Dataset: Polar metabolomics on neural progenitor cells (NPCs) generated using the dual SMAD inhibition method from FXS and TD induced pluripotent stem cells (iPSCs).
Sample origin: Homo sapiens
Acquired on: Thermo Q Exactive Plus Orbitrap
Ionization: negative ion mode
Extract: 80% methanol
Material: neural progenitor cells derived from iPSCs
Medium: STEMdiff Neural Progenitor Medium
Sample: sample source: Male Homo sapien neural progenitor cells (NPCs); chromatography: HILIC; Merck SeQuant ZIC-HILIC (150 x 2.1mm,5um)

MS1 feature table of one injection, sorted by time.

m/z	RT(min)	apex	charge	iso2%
98.035	4.64	7.4e5	-	-
199.073	4.64	7.0e5	-	-
94.028	4.64	6.7e5	-	-
94.040	4.64	5.8e5	-	-
76.987	4.64	5.7e5	-	-
226.073	4.64	5.3e5	-	-
229.084	4.64	5.3e5	-	-
122.071	4.64	5.2e5	-	-
118.003	4.64	4.8e5	-	-
230.068	4.64	4.4e5	1	-
172.070	4.64	4.2e5	-	-
242.105	4.64	4.2e5	-	-
99.055	4.64	4.0e5	-	-
252.100	4.64	3.8e5	-	-
125.071	4.64	3.8e5	-	-
149.082	4.64	3.7e5	-	-
244.084	4.64	3.6e5	-	-
84.044	4.64	3.5e5	-	-
187.081	4.64	3.5e5	-	-
216.052	4.64	3.4e5	-	-
168.077	4.64	3.4e5	-	-
257.116	4.64	3.2e5	-	-
85.003	4.64	3.1e5	-	-
204.052	4.64	3.1e5	-	-
264.101	4.64	3.1e5	-	-
220.084	4.64	2.9e5	-	-
269.116	4.64	2.8e5	-	-
119.048	4.64	2.8e5	-	-
72.008	4.64	2.7e5	-	-
234.099	4.64	2.6e5	-	-
238.084	4.64	2.5e5	-	-
231.100	4.64	2.4e5	-	-
192.088	4.64	2.4e5	-	-
188.082	4.64	2.3e5	-	-
167.045	4.64	2.3e5	-	-
215.104	4.64	2.3e5	-	-
192.041	4.64	2.2e5	-	-
257.079	4.64	2.2e5	-	-
176.093	4.64	2.2e5	-	-
101.982	4.64	2.1e5	-	-
179.093	4.64	2.1e5	-	-
148.014	4.64	1.9e5	-	-
96.019	4.64	1.9e5	-	-
241.121	4.64	1.9e5	-	-
185.057	4.64	1.9e5	-	-
245.115	4.64	1.8e5	-	-
129.045	4.64	1.7e5	-	-
228.052	4.64	1.7e5	-	-
120.032	4.64	1.5e5	-	-
248.115	4.64	1.5e5	-	-
265.085	4.64	1.4e5	-	-
196.072	4.64	1.4e5	-	-
151.025	4.64	1.4e5	-	-
224.057	4.64	1.4e5	-	-
271.132	4.64	1.3e5	-	-
232.120	4.64	1.3e5	-	-
223.083	4.64	1.3e5	-	-
235.083	4.64	1.3e5	-	-
274.095	4.64	1.2e5	-	-
126.055	4.64	1.2e5	-	-
110.036	4.64	1.2e5	-	-
229.120	4.64	1.1e5	-	-
91.039	4.66	1.5e5	-	-
181.050	4.69	1.1e6	-	-
166.017	4.71	1.7e5	-	-
220.936	4.71	1.6e5	-	-
88.039	4.74	9.0e5	-	-
228.089	4.74	8.8e5	-	-
230.104	4.74	5.6e5	-	-
229.084	4.74	5.5e5	-	-
201.089	4.74	4.9e5	-	-
232.084	4.74	4.8e5	-	-
163.050	4.74	2.4e5	-	-
175.098	4.74	2.2e5	-	-
175.025	4.74	1.9e5	-	-
124.039	4.74	1.9e5	-	-
103.998	4.74	1.7e5	-	-
261.110	4.74	1.4e5	-	-
208.062	4.74	1.4e5	-	-
233.104	4.74	1.3e5	-	-
262.095	4.74	1.3e5	-	-
321.122	4.74	1.2e5	-	-
287.126	4.74	1.1e5	-	-
95.060	4.76	4.7e5	-	-
134.046	4.76	3.2e5	-	-
164.065	4.76	3.1e5	-	-
243.062	4.76	2.1e5	-	-
142.050	4.76	1.5e5	-	-
143.081	4.76	1.5e5	-	-
93.019	4.76	1.3e5	-	-
146.045	4.78	4.2e5	-	-
180.066	4.78	1.6e5	-	-
178.017	4.81	2.4e5	-	-
115.002	4.81	1.7e5	-	-
408.142	4.81	1.2e5	1	-
351.133	4.83	5.6e5	1	-
338.037	4.83	4.3e5	-	-
94.989	4.83	4.0e5	-	-
147.044	4.83	3.0e5	-	-
122.024	4.85	2.0e5	-	-
190.081	4.85	1.8e5	-	-
148.070	4.85	1.6e5	-	-
106.036	4.88	2.8e5	-	-
112.984	4.88	2.2e5	-	-
245.079	4.88	1.8e5	-	-
108.027	4.88	1.6e5	-	-
279.100	4.88	1.2e5	-	-
214.092	4.88	1.1e5	-	-
150.022	4.92	2.1e5	-	-
174.086	4.97	1.4e5	-	-
126.055	4.97	1.4e5	-	-
185.111	4.97	1.3e5	-	-
108.038	5.00	1.1e6	-	-
214.073	5.00	1.1e6	-	-
200.093	5.00	1.0e6	-	-
117.020	5.00	1.0e6	-	-
188.057	5.00	9.5e5	-	-
200.057	5.00	8.4e5	-	-
178.061	5.00	7.6e5	-	-
155.035	5.00	7.6e5	-	-
151.050	5.00	7.5e5	-	-
159.030	5.00	7.2e5	-	-
110.023	5.00	6.7e5	-	-
142.040	5.00	6.3e5	-	-
176.082	5.00	6.3e5	-	-
117.045	5.00	6.2e5	-	-
169.051	5.00	6.1e5	-	-
239.105	5.00	5.8e5	-	-
116.034	5.00	5.3e5	-	-
154.061	5.00	5.0e5	-	-
189.041	5.00	4.8e5	-	-
172.051	5.00	4.8e5	-	-
115.029	5.00	4.6e5	-	-
182.046	5.00	4.4e5	-	-
165.041	5.00	4.3e5	-	-
119.035	5.00	4.3e5	-	-
93.044	5.00	4.2e5	-	-
170.046	5.00	4.1e5	-	-
224.094	5.00	4.0e5	-	-
141.029	5.00	4.0e5	-	-
219.088	5.00	4.0e5	-	-
187.073	5.00	3.9e5	-	-
215.093	5.00	3.8e5	-	-
217.073	5.00	3.8e5	-	-
135.038	5.00	3.7e5	-	-
144.019	5.00	3.6e5	-	-
126.030	5.00	3.5e5	-	-
170.996	5.00	3.4e5	-	-
213.078	5.00	3.4e5	-	-
251.105	5.00	3.2e5	-	-
246.100	5.00	3.1e5	-	-
174.041	5.00	3.0e5	-	-
160.087	5.00	2.6e5	-	-
282.111	5.00	2.5e5	-	-
119.048	5.00	2.5e5	-	-
175.025	5.00	2.5e5	-	-
242.068	5.00	2.4e5	-	-
197.057	5.00	2.4e5	-	-
186.041	5.00	2.4e5	-	-
215.057	5.00	2.3e5	-	-
166.025	5.00	2.3e5	-	-
209.067	5.00	2.2e5	-	-
186.066	5.00	2.2e5	-	-
199.081	5.00	2.1e5	-	-
154.025	5.00	2.1e5	-	-
124.039	5.00	2.1e5	-	-
179.093	5.00	2.1e5	-	-
171.030	5.00	2.0e5	-	-
215.104	5.00	2.0e5	-	-
253.121	5.00	2.0e5	-	-
112.003	5.00	1.9e5	-	-
254.116	5.00	1.9e5	-	-
101.034	5.00	1.9e5	-	-
170.071	5.00	1.9e5	-	-
109.051	5.00	1.7e5	-	-
199.098	5.00	1.7e5	-	-
147.075	5.00	1.7e5	-	-
132.029	5.00	1.6e5	-	-
174.030	5.00	1.6e5	-	-
202.109	5.00	1.5e5	-	-
140.034	5.00	1.4e5	-	-
201.041	5.00	1.4e5	-	-
120.032	5.00	1.4e5	-	-
196.072	5.00	1.4e5	-	-
246.063	5.00	1.4e5	-	-
142.061	5.00	1.4e5	-	-
102.018	5.00	1.3e5	-	-
96.032	5.00	1.2e5	-	-
297.111	5.00	1.2e5	-	-
262.085	5.00	1.2e5	-	-
182.963	5.02	1.5e5	-	-
232.925	5.02	1.4e5	-	-
171.102	5.04	1.3e5	-	-
199.037	5.07	3.5e5	-	-
154.946	5.07	3.3e5	-	-
320.092	5.07	1.9e5	-	-
336.899	5.07	1.7e5	-	-
258.079	5.07	1.4e5	-	-
306.111	5.07	1.2e5	-	-
91.039	5.09	3.9e5	-	-
161.064	5.09	1.8e5	-	-
271.975	5.09	1.7e5	-	-
92.032	5.11	4.9e5	-	-
171.138	5.11	2.8e5	-	-
124.047	5.11	2.0e5	-	-
119.048	5.11	1.8e5	-	-
248.065	5.11	1.6e5	-	-
148.014	5.11	1.3e5	-	-
117.019	5.14	1.0e6	-	-
211.073	5.14	6.8e5	-	-
243.100	5.14	6.4e5	-	-
118.003	5.14	4.2e5	-	-
190.061	5.14	4.2e5	-	-
182.056	5.14	3.3e5	-	-
181.072	5.14	2.7e5	-	-
239.069	5.14	2.7e5	-	-
192.088	5.14	2.6e5	-	-
174.041	5.14	2.6e5	-	-
221.012	5.14	2.1e5	-	-
256.084	5.14	2.1e5	-	-
205.109	5.14	2.0e5	-	-
129.030	5.14	1.9e5	-	-
280.132	5.14	1.9e5	-	-
234.063	5.14	1.9e5	-	-
141.020	5.14	1.8e5	-	-
204.052	5.14	1.7e5	-	-
254.080	5.14	1.6e5	-	-
169.061	5.14	1.5e5	-	-
276.101	5.14	1.5e5	-	-
263.105	5.14	1.4e5	-	-
173.957	5.14	1.4e5	-	-
305.127	5.14	1.4e5	-	-
259.921	5.14	1.2e5	-	-
299.126	5.14	1.2e5	-	-
254.069	5.14	1.2e5	-	-
312.122	5.14	1.2e5	-	-
283.106	5.14	1.1e5	-	-
233.079	5.14	1.1e5	-	-
89.050	5.16	6.7e5	-	-
115.020	5.16	4.8e5	-	-
192.997	5.16	4.0e5	-	-
212.057	5.16	3.8e5	-	-
251.071	5.16	3.7e5	1	-
366.964	5.16	2.5e5	-	-
348.953	5.16	2.3e5	-	-
209.067	5.16	1.6e5	-	-
289.986	5.16	1.4e5	-	-
290.983	5.16	1.2e5	-	-
89.014	5.19	9.7e5	-	-
287.990	5.19	3.3e5	-	-
88.616	5.19	2.9e5	-	-
106.036	5.19	2.8e5	-	-
89.432	5.19	2.8e5	-	-
231.089	5.19	2.5e5	-	-
207.052	5.19	1.8e5	-	-
217.109	5.19	1.6e5	-	-
122.966	5.19	1.5e5	-	-
219.052	5.19	1.4e5	-	-
90.970	5.19	1.4e5	-	-
240.108	5.19	1.3e5	-	-
300.122	5.19	1.3e5	-	-
257.925	5.19	1.3e5	-	-
291.112	5.19	1.1e5	-	-
172.957	5.21	1.1e6	-	-
187.048	5.21	4.6e5	-	-
71.012	5.21	3.9e5	-	-
269.979	5.21	3.8e5	-	-
189.045	5.21	3.6e5	-	-
162.959	5.21	3.0e5	-	-
102.055	5.21	2.6e5	-	-
228.932	5.21	1.4e5	-	-
96.976	5.23	3.0e5	-	-
103.039	5.26	6.7e5	-	-
258.921	5.26	3.8e5	-	-
88.616	5.26	2.0e5	-	-
283.164	5.26	1.9e5	1	-
115.002	5.26	1.7e5	-	-
191.049	5.26	1.6e5	-	-
157.086	5.26	1.4e5	-	-
174.086	5.26	1.2e5	-	-
298.914	5.26	1.7e5	-	-
76.969	5.28	9.5e5	-	-
84.019	5.28	5.2e5	-	-
76.987	5.28	4.7e5	-	-
100.998	5.28	3.4e5	-	-
119.048	5.28	2.1e5	-	-
194.056	5.28	2.0e5	-	-
89.011	5.28	1.9e5	-	-
163.069	5.28	1.9e5	-	-
195.067	5.28	1.7e5	-	-
142.061	5.28	1.7e5	-	-
176.093	5.28	1.7e5	-	-
135.970	5.28	1.7e5	-	-
207.052	5.28	1.4e5	-	-
103.998	5.28	1.4e5	-	-
208.072	5.28	1.4e5	-	-
188.065	5.28	1.4e5	-	-
248.115	5.28	1.4e5	-	-
276.932	5.28	1.3e5	-	-
129.045	5.28	1.2e5	-	-
112.984	5.30	2.2e5	-	-
313.931	5.31	1.9e5	-	-
146.965	5.33	5.0e5	-	-
235.953	5.33	4.5e5	-	-
96.968	5.33	2.0e5	-	-
212.075	5.33	1.7e5	-	-
322.069	5.35	7.6e5	-	-
117.020	5.35	7.5e5	-	-
91.021	5.35	2.4e5	-	-
132.029	5.35	2.1e5	-	-
129.029	5.35	2.1e5	-	-
154.025	5.35	1.8e5	-	-
152.001	5.35	1.7e5	-	-
156.040	5.35	1.7e5	-	-
166.025	5.35	1.6e5	-	-
222.063	5.35	1.6e5	-	-
83.032	5.35	1.6e5	-	-
179.093	5.35	1.3e5	-	-
96.019	5.35	1.2e5	-	-
299.066	5.36	2.6e5	-	-
489.034	5.36	2.1e5	-	-
411.057	5.38	1.0e6	1	10
85.028	5.38	2.1e5	-	-
82.048	5.38	1.5e5	-	-
519.155	5.38	1.5e5	-	-
174.030	5.38	1.4e5	-	-
171.030	5.38	1.3e5	-	-
280.079	5.38	2.4e5	-	-
437.053	5.38	1.6e5	-	-
106.043	5.40	2.1e5	-	-
72.008	5.40	1.7e5	-	-
170.071	5.40	1.5e5	-	-
419.043	5.40	4.5e5	-	-
196.072	5.42	9.7e5	-	-
266.089	5.45	7.9e5	-	-
84.044	5.47	2.4e5	-	-
123.066	5.47	2.2e5	-	-
110.071	5.47	1.6e5	-	-
308.127	5.47	1.3e5	-	-
265.121	5.47	1.2e5	-	-
504.188	5.47	1.2e5	-	-
223.073	5.49	5.1e5	-	-
257.115	5.49	4.1e5	-	-
294.111	5.49	3.1e5	-	-
230.068	5.49	3.1e5	-	-
222.078	5.49	2.8e5	-	-
258.099	5.49	2.6e5	-	-
278.116	5.49	2.4e5	-	-
249.089	5.49	2.1e5	-	-
280.096	5.49	1.9e5	-	-
283.095	5.49	1.7e5	-	-
238.107	5.49	1.6e5	-	-
281.116	5.49	1.5e5	-	-
122.032	5.49	1.4e5	-	-
458.182	5.49	1.2e5	-	-
434.172	5.50	6.8e5	-	-
457.189	5.50	1.7e5	-	-
191.019	5.52	2.9e5	-	-
237.140	5.52	3.0e5	-	-
266.116	5.52	2.7e5	-	-
275.047	5.52	2.4e5	-	-
401.161	5.52	1.9e5	-	-
238.873	5.54	5.1e5	-	-
473.175	5.54	5.4e5	-	-
267.074	5.54	3.2e5	-	-
253.086	5.56	9.8e5	-	-
193.065	5.56	7.9e5	-	-
79.953	5.56	7.9e5	-	-
269.081	5.56	6.7e5	-	-
251.070	5.56	6.6e5	-	-
93.970	5.56	2.9e5	-	-
457.177	5.56	2.8e5	-	-
97.106	5.56	2.8e5	-	-
260.077	5.56	2.6e5	-	-
106.979	5.56	2.1e5	-	-
238.879	5.59	4.7e5	-	-
235.324	5.59	4.6e5	-	-
713.291	5.59	3.2e5	-	-
374.150	5.59	1.4e5	-	-
118.798	5.59	1.2e5	-	-
240.084	5.59	3.0e5	-	-
299.092	5.63	8.6e5	-	-
143.070	5.63	2.1e5	-	-
130.050	5.63	1.8e5	-	-
237.068	5.64	8.5e5	-	-
401.161	5.64	1.5e5	-	-
237.210	5.66	7.7e5	-	-
76.003	5.66	6.8e5	-	-
235.329	5.66	5.8e5	-	-
112.984	5.66	2.3e5	-	-
168.077	5.66	1.5e5	-	-
112.003	5.66	1.5e5	-	-
76.987	5.68	4.5e5	-	-
100.003	5.68	3.3e5	-	-
94.037	5.68	2.5e5	-	-
119.048	5.68	2.3e5	-	-
100.998	5.68	2.2e5	-	-
109.003	5.68	2.0e5	-	-
196.072	5.68	1.8e5	-	-
491.185	5.68	1.6e5	-	-
